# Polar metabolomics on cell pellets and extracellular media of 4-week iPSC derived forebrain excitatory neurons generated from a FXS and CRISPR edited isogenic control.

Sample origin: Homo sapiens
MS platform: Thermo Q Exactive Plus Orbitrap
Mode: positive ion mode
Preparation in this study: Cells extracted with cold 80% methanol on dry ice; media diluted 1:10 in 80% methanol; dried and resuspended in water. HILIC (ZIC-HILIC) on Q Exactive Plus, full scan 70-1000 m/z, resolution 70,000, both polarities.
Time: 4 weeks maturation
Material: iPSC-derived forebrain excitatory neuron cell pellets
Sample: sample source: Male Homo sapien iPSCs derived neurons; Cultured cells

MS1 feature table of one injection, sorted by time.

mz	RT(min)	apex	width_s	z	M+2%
173.082	1.23	3.9e4	46	-	-
204.124	1.23	3.6e4	23	-	-
167.107	1.23	3.4e4	39	-	-
772.273	1.23	3.3e4	33	-	-
156.113	1.23	3.2e4	68	-	-
314.269	1.23	3.0e4	12	-	-
164.071	1.23	3.0e4	22	-	-
166.123	1.23	3.0e4	23	-	-
283.165	1.23	2.2e4	9	-	-
140.082	1.26	3.7e5	113	-	-
127.087	1.26	2.6e5	117	-	-
151.098	1.26	1.7e5	102	-	-
98.097	1.26	1.6e5	115	-	-
122.060	1.26	4.3e4	61	-	-
680.479	1.26	4.3e4	62	-	-
250.892	1.26	3.8e4	52	-	-
209.165	1.26	3.7e4	71	-	-
110.072	1.28	5.3e5	113	-	-
152.082	1.28	2.0e5	116	-	-
244.933	1.28	3.9e4	32	-	-
142.159	1.28	3.3e4	36	-	-
153.091	1.28	2.8e4	23	-	-
134.118	1.28	2.4e4	26	-	-
93.045	1.28	2.4e4	14	-	-
220.119	1.31	4.1e4	94	-	-
822.753	1.31	3.4e4	49	-	-
212.128	1.31	2.9e4	13	-	-
279.102	1.33	3.1e4	45	-	-
133.101	1.35	3.2e4	52	-	-
339.312	1.38	1.5e5	62	-	-
234.149	1.38	3.2e4	30	-	-
241.180	1.38	3.0e4	52	-	-
194.103	1.38	2.6e4	26	-	-
154.990	1.40	3.9e4	35	-	-
173.129	1.40	3.5e4	29	-	-
137.065	1.40	3.3e4	9	-	-
168.066	1.40	2.9e4	84	-	-
224.165	1.40	2.9e4	7	-	-
394.352	1.40	2.9e4	15	-	-
96.064	1.40	2.8e4	16	-	-
139.062	1.43	4.6e4	86	-	-
133.105	1.43	3.8e4	32	-	-
209.129	1.43	2.9e4	6	-	-
132.121	1.43	2.9e4	39	-	-
400.887	1.43	2.9e4	16	-	-
118.087	1.45	6.0e5	7	-	-
138.103	1.45	9.3e4	112	-	-
156.991	1.45	4.6e4	77	-	-
340.315	1.45	3.1e4	19	-	-
322.910	1.45	2.8e4	9	-	-
111.044	1.48	3.9e4	54	-	-
88.051	1.48	3.9e4	102	-	-
208.133	1.48	3.5e4	67	-	-
197.103	1.48	3.5e4	41	-	-
76.040	1.48	2.9e4	16	-	-
119.061	1.48	2.9e4	17	-	-
112.095	1.48	2.6e4	12	-	-
283.165	1.50	3.3e4	12	-	-
210.149	1.50	2.5e4	19	-	-
105.045	1.52	1.3e5	17	-	-
126.103	1.52	9.8e4	110	-	-
116.082	1.52	4.8e4	80	-	-
680.479	1.52	3.6e4	6	-	-
146.926	1.55	3.2e4	17	-	-
150.128	1.55	3.2e4	41	-	-
150.027	1.55	3.2e4	33	-	-
267.195	1.55	2.7e4	10	-	-
256.059	1.57	3.5e4	10	-	-
400.887	1.57	3.5e4	12	-	-
164.107	1.57	3.2e4	28	-	-
218.103	1.57	3.2e4	22	-	-
146.980	1.60	1.7e5	99	-	-
171.138	1.60	3.9e4	28	-	-
194.093	1.60	3.3e4	33	-	-
107.086	1.60	3.0e4	52	-	-
136.049	1.60	2.8e4	32	-	-
87.092	1.62	6.7e4	104	-	-
187.144	1.62	4.0e4	77	-	-
119.090	1.62	3.6e4	94	-	-
192.088	1.62	2.5e4	12	-	-
192.113	1.62	2.4e4	10	-	-
125.038	1.65	3.3e4	42	-	-
242.284	1.65	3.0e4	20	-	-
180.077	1.65	2.5e4	19	-	-
185.201	1.67	1.0e5	23	-	-
197.092	1.67	3.6e4	19	-	-
209.154	1.67	3.6e4	29	-	-
198.185	1.67	3.4e4	9	-	-
114.092	1.69	9.9e5	101	-	-
73.085	1.69	3.9e4	33	-	-
201.160	1.69	3.8e4	33	-	-
326.280	1.69	3.8e4	67	-	-
183.088	1.69	3.1e4	46	-	-
184.170	1.69	2.7e4	12	-	-
176.082	1.69	2.7e4	9	-	-
105.045	1.72	1.4e5	22	-	-
166.123	1.72	3.9e4	25	-	-
196.133	1.72	3.4e4	12	-	-
232.181	1.72	2.7e4	15	-	-
118.087	1.74	6.6e5	30	-	-
